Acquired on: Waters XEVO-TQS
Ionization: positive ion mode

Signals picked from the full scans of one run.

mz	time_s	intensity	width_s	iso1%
421.646	439	6.3e7	67	-
423.695	439	6.2e7	69	-
423.759	439	6.2e7	71	-
422.030	439	6.1e7	69	-
421.774	439	6.1e7	69	-
422.094	439	5.9e7	69	-
421.966	439	5.8e7	69	-
423.630	439	5.7e7	67	-
423.566	439	5.5e7	67	-
424.143	439	5.4e7	69	-
423.502	439	5.1e7	67	-
526.392	441	9.1e7	10	-
526.264	441	8.1e7	10	-
526.520	441	7.6e7	10	-
526.072	441	7.3e7	10	-
421.710	441	7.1e7	33	-
482.279	441	6.9e7	10	-
482.343	441	6.9e7	8	-
421.582	441	6.8e7	33	-
482.407	441	6.8e7	10	-
482.215	441	6.7e7	8	-
482.471	441	6.6e7	8	-
421.838	441	6.4e7	65	-
482.087	441	6.3e7	8	-
421.902	441	6.3e7	69	-
421.518	441	6.3e7	65	-
526.712	441	6.1e7	8	-
421.454	441	6.0e7	63	-
526.008	441	5.8e7	8	-
525.944	441	5.4e7	8	-
422.158	441	5.3e7	67	-
421.390	441	4.9e7	20	-
422.222	441	4.3e7	20	-
716.796	444	5.0e7	14	-
760.778	444	5.0e7	10	-
761.418	444	4.1e7	8	-
760.842	444	4.1e7	8	-
761.226	444	4.0e7	8	-
671.917	444	3.3e7	12	-
672.685	446	7.2e7	16	-
672.749	446	6.4e7	16	-
671.981	446	5.1e7	82	-
716.860	446	4.8e7	8	-
672.877	446	4.7e7	12	-
717.244	446	4.1e7	10	-
673.069	446	3.8e7	10	-
673.261	446	3.7e7	8	-
673.005	446	3.7e7	12	-
628.318	448	1.0e8	16	-
628.254	448	1.0e8	16	-
628.190	448	9.9e7	16	-
628.574	448	9.0e7	16	-
628.702	448	7.3e7	16	-
627.997	448	6.0e7	20	-
672.813	448	5.3e7	12	-
672.941	448	4.4e7	10	-
673.389	448	4.1e7	10	-
673.197	448	3.9e7	10	-
629.214	448	3.5e7	8	-
584.206	450	1.0e8	16	-
584.334	450	9.7e7	16	-
584.270	450	9.6e7	16	-
628.446	450	9.6e7	16	-
628.510	450	9.4e7	16	-
584.590	450	9.4e7	16	-
628.638	450	9.1e7	16	-
584.078	450	8.8e7	16	-
584.654	450	8.2e7	14	-
584.014	450	7.7e7	16	-
584.718	450	7.2e7	12	-
584.782	450	6.3e7	12	-
583.950	450	6.3e7	12	-
628.766	450	6.2e7	12	-
628.830	450	5.3e7	10	-
584.846	450	4.8e7	8	-
627.933	450	4.8e7	14	-
584.910	450	4.7e7	8	-
585.422	450	3.7e7	8	-
584.526	452	9.5e7	16	-
584.142	452	8.6e7	16	-
585.166	452	4.5e7	8	-
585.038	452	4.3e7	8	-
585.102	452	4.0e7	8	-
585.230	452	3.9e7	8	-
540.606	454	1.0e8	12	-
540.093	454	9.6e7	16	-
540.670	454	9.4e7	12	-
496.365	454	9.0e7	14	-
496.301	454	8.9e7	12	-
540.030	454	8.8e7	14	-
496.493	454	8.8e7	14	-
496.621	454	8.0e7	10	-
540.734	454	7.7e7	12	-
539.966	454	7.1e7	14	-
540.798	454	6.4e7	8	-
495.980	454	6.4e7	8	-
540.862	454	5.9e7	8	-
496.749	454	5.6e7	8	-
539.901	454	4.8e7	8	-
774.542	454	4.3e7	8	-
496.429	456	9.0e7	14	-
496.236	456	8.7e7	10	-
496.557	456	8.6e7	12	-
496.173	456	8.4e7	12	-
496.108	456	7.9e7	14	-
496.044	456	6.8e7	10	-
496.685	456	6.3e7	10	-
730.368	456	6.1e7	8	-
730.496	456	6.0e7	8	-
730.432	456	5.8e7	8	-
730.560	456	5.5e7	8	-
730.624	456	5.4e7	8	-
730.688	456	5.1e7	8	-
730.304	456	5.0e7	8	-
495.916	456	5.0e7	8	-
730.176	456	4.8e7	8	-
686.514	458	6.0e7	10	-
686.578	458	5.8e7	10	-
686.385	458	5.6e7	10	-
686.258	458	5.6e7	10	-
686.321	458	5.4e7	10	-
686.129	458	5.4e7	8	-
686.450	458	5.4e7	10	-
686.642	458	5.3e7	10	-
452.379	458	4.7e7	8	-
686.193	458	4.7e7	8	-
686.706	458	4.6e7	8	-
452.443	458	4.4e7	8	-
452.251	458	4.3e7	8	-
452.507	458	4.3e7	8	-
686.065	458	4.1e7	8	-
452.187	458	4.0e7	8	-
452.059	458	3.9e7	8	-
642.531	460	7.8e7	12	-
642.403	460	7.6e7	12	-
642.595	460	7.5e7	12	-
642.211	460	7.5e7	14	-
642.338	460	7.2e7	12	-
642.467	460	6.9e7	12	-
642.274	460	6.7e7	12	-
642.146	460	6.4e7	12	-
642.659	460	6.2e7	10	-
642.723	460	6.2e7	10	-
642.082	460	5.4e7	10	-
642.787	460	4.8e7	8	-
642.018	460	4.4e7	8	-
642.851	460	4.1e7	8	-
598.483	462	9.8e7	12	-
598.355	462	9.0e7	12	-
598.291	462	8.6e7	10	-
598.419	462	8.1e7	12	-
598.547	462	8.1e7	14	-
598.163	462	8.0e7	12	-
598.611	462	7.5e7	12	-
598.227	462	7.5e7	14	-
598.099	462	6.8e7	12	-
598.739	462	6.6e7	8	-
598.675	462	6.5e7	10	-
598.035	462	6.5e7	8	-
598.803	462	5.5e7	8	-
597.971	462	4.3e7	8	-
832.673	462	3.7e7	8	-
832.288	462	3.7e7	16	-
554.499	464	6.1e7	14	-
554.051	464	5.4e7	10	-
788.691	464	4.5e7	22	-
832.609	464	4.1e7	16	-
788.755	464	3.7e7	8	-
832.161	464	3.2e7	10	-
554.435	466	7.9e7	12	-
554.371	466	7.7e7	12	-
554.563	466	7.2e7	12	-
554.307	466	6.8e7	12	-
554.243	466	6.6e7	18	-
554.115	466	6.3e7	12	-
554.179	466	6.1e7	12	-
554.627	466	6.0e7	10	-
744.645	466	5.3e7	31	-
554.691	466	5.3e7	8	-
553.987	466	4.7e7	8	-
744.709	466	4.6e7	14	-
554.755	466	4.2e7	8	-
744.773	466	3.9e7	8	-
788.115	466	3.4e7	18	-
744.069	466	3.2e7	29	-
744.837	466	3.1e7	8	-
745.413	466	2.9e7	8	-
510.386	468	5.2e7	10	-
510.258	468	5.1e7	10	-
510.450	468	5.0e7	10	-
700.662	468	5.0e7	31	-
510.322	468	4.9e7	10	-
510.514	468	4.8e7	10	-
510.130	468	4.8e7	10	-
510.194	468	4.7e7	10	-
510.578	468	4.4e7	10	-
510.066	468	4.2e7	8	-
700.854	468	3.2e7	16	-
700.726	470	4.0e7	29	-
700.790	470	3.5e7	22	-
612.376	474	5.8e7	24	-
612.248	474	5.5e7	24	-
612.568	474	5.2e7	16	-
612.632	474	5.0e7	16	-
612.696	474	4.2e7	10	-
611.992	474	4.0e7	16	-
612.760	474	3.4e7	8	-
612.824	474	2.9e7	10	-
657.832	474	2.5e7	10	-
612.504	476	5.1e7	20	-
612.056	476	4.2e7	18	-
568.520	478	3.9e7	10	-
568.264	478	3.9e7	18	-
568.328	478	3.8e7	18	-
568.456	478	3.6e7	10	-
422.222	478	3.4e7	27	-
568.072	478	3.4e7	10	-
568.136	478	3.3e7	10	-
568.200	478	3.2e7	18	-
568.008	478	2.9e7	8	-
253.564	480	8.4e7	41	-
252.476	480	3.5e7	24	-
569.481	480	2.6e7	8	-
568.392	482	3.5e7	14	-
569.545	482	3.2e7	14	-
573.962	484	3.7e7	27	-
574.026	484	3.4e7	22	-
424.207	484	3.1e7	33	-
573.130	484	3.1e7	22	-
569.609	484	3.0e7	14	-
570.121	484	2.9e7	22	-
327.202	484	2.6e7	12	-
254.141	486	9.7e7	43	-
253.500	486	7.0e7	41	-
253.436	486	5.3e7	29	-
571.721	486	3.4e7	29	-
569.673	486	3.4e7	16	-
849.062	486	3.3e7	27	-
569.993	486	3.2e7	12	-
251.387	486	3.2e7	18	-
569.801	486	3.1e7	20	-
595.474	486	3.1e7	16	-
326.818	486	3.1e7	16	-
587.407	486	3.1e7	16	-
540.222	486	3.1e7	16	-
717.308	486	2.9e7	24	-
732.609	486	2.6e7	10	-
253.885	488	1.0e8	45	-
253.949	488	1.0e8	69	-
253.821	488	9.8e7	43	-
253.692	488	9.5e7	45	-
253.757	488	9.3e7	45	-
254.205	488	8.8e7	41	-
253.628	488	8.6e7	41	-
254.269	488	7.6e7	35	-
254.333	488	6.0e7	39	-
252.412	488	5.2e7	37	-
171.790	488	4.0e7	24	-
571.849	488	4.0e7	22	-
571.913	488	3.8e7	24	-
571.657	488	3.7e7	27	-
571.785	488	3.5e7	29	-
172.238	488	3.4e7	20	-
717.180	488	3.3e7	29	-
655.527	488	3.3e7	16	-
572.105	488	3.3e7	14	-
717.372	488	3.2e7	20	-
805.528	488	3.0e7	20	-
573.066	488	2.9e7	12	-
672.813	488	2.8e7	14	-
278.986	490	7.1e7	39	-
279.050	490	7.0e7	39	-
278.858	490	6.9e7	33	-
279.114	490	6.9e7	33	-
278.730	490	6.4e7	39	-
279.178	490	6.3e7	33	-
278.666	490	5.8e7	33	-
279.242	490	5.6e7	41	-
278.602	490	5.0e7	27	-
279.306	490	5.0e7	31	-
278.538	490	4.0e7	18	-
849.446	490	3.9e7	41	-
655.399	490	3.7e7	33	-
571.529	490	3.7e7	29	-
572.041	490	3.3e7	20	-
849.126	490	3.3e7	31	-
699.958	490	3.3e7	33	-
804.952	490	3.0e7	18	-
672.749	490	3.0e7	18	-
327.010	490	2.9e7	8	-
278.922	492	6.6e7	39	-
278.794	492	5.8e7	39	-
171.982	492	4.3e7	35	-
99.935	492	4.1e7	31	-
279.370	492	4.0e7	22	-
849.254	492	4.0e7	55	-
849.510	492	3.9e7	43	-
849.638	492	3.9e7	27	-
99.871	492	3.9e7	24	-
849.574	492	3.9e7	39	-
849.382	492	3.9e7	39	-
171.725	492	3.8e7	24	-
172.174	492	3.8e7	20	-
171.661	492	3.6e7	20	-
848.870	492	3.3e7	24	-
849.702	492	3.3e7	31	-
849.766	492	3.1e7	22	-
847.973	495	4.6e7	35	-
99.999	495	4.1e7	37	-
849.318	495	3.9e7	39	-
99.807	495	3.8e7	27	-
655.847	495	3.6e7	29	-
849.190	495	3.6e7	35	-
655.463	495	3.6e7	22	-
627.933	495	3.6e7	27	-
760.970	495	3.2e7	29	-
362.419	497	9.5e7	128	-
832.224	501	1.0e8	16	-
469.602	501	1.0e8	8	-
499.374	501	4.9e7	43	-
499.566	501	4.5e7	55	-
521.142	501	4.3e7	37	-
499.694	501	3.8e7	27	-
551.682	501	3.1e7	16	-
832.417	503	1.0e8	14	-
788.115	503	1.0e8	14	-
700.022	503	8.1e7	35	-
543.231	503	4.1e7	45	-
551.234	503	3.5e7	24	-
656.808	505	1.0e8	92	-
612.120	505	1.0e8	12	-
536.316	505	9.9e7	12	-
656.871	505	9.4e7	94	-
656.039	505	9.3e7	88	-
536.380	505	9.0e7	10	-
657.128	505	8.9e7	96	-
657.192	505	8.6e7	94	-
657.064	505	8.2e7	96	-
536.444	505	7.6e7	10	-
655.975	505	7.3e7	94	-
657.256	505	7.2e7	96	-
657.384	505	6.9e7	57	-
657.448	505	6.7e7	57	-
657.320	505	6.6e7	96	-
657.576	505	6.1e7	53	-
657.512	505	6.0e7	55	-
657.640	505	5.8e7	18	-
655.911	505	5.5e7	57	-
521.462	505	5.3e7	98	-
358.321	505	4.9e7	59	-
657.704	505	4.7e7	49	-
499.182	505	3.5e7	14	-
362.291	507	9.6e7	128	-
499.310	507	4.6e7	75	-
146.366	507	4.5e7	29	-
499.630	507	4.1e7	43	-
521.014	507	3.7e7	20	-
363.315	509	9.4e7	135	-
521.526	509	5.4e7	59	-
521.654	509	4.4e7	41	-
543.295	509	4.4e7	59	-
805.336	509	3.9e7	53	-
551.298	509	3.7e7	37	-
716.796	509	3.5e7	14	-
521.590	511	5.0e7	51	-
499.502	511	4.9e7	39	-
521.270	511	4.9e7	59	-
414.795	511	4.3e7	8	-
363.444	511	4.2e7	55	-
499.246	511	4.0e7	37	-
145.918	511	3.6e7	14	-
760.970	511	3.6e7	10	-
584.078	511	3.3e7	12	-
362.355	513	8.5e7	128	-
363.379	513	6.5e7	135	-
543.551	513	4.9e7	59	-
565.639	513	4.0e7	45	-
732.417	513	3.8e7	8	-
147.454	513	3.6e7	8	-
584.270	513	3.5e7	14	-
849.318	513	3.5e7	14	-
803.992	515	4.3e7	63	-
251.451	515	4.2e7	14	-
146.046	515	4.2e7	14	-
100.256	515	4.1e7	10	-
732.289	515	4.0e7	8	-
732.225	515	4.0e7	8	-
805.080	515	3.8e7	57	-
732.353	515	3.6e7	8	-
543.423	517	5.3e7	49	-
543.487	517	4.9e7	86	-
99.935	517	4.5e7	12	-
100.064	517	4.4e7	55	-
761.354	517	4.1e7	55	-
100.192	517	4.1e7	49	-
761.418	517	4.0e7	47	-
654.503	517	4.0e7	14	-
761.546	517	4.0e7	51	-
565.703	517	3.9e7	18	-
521.719	517	3.8e7	47	-
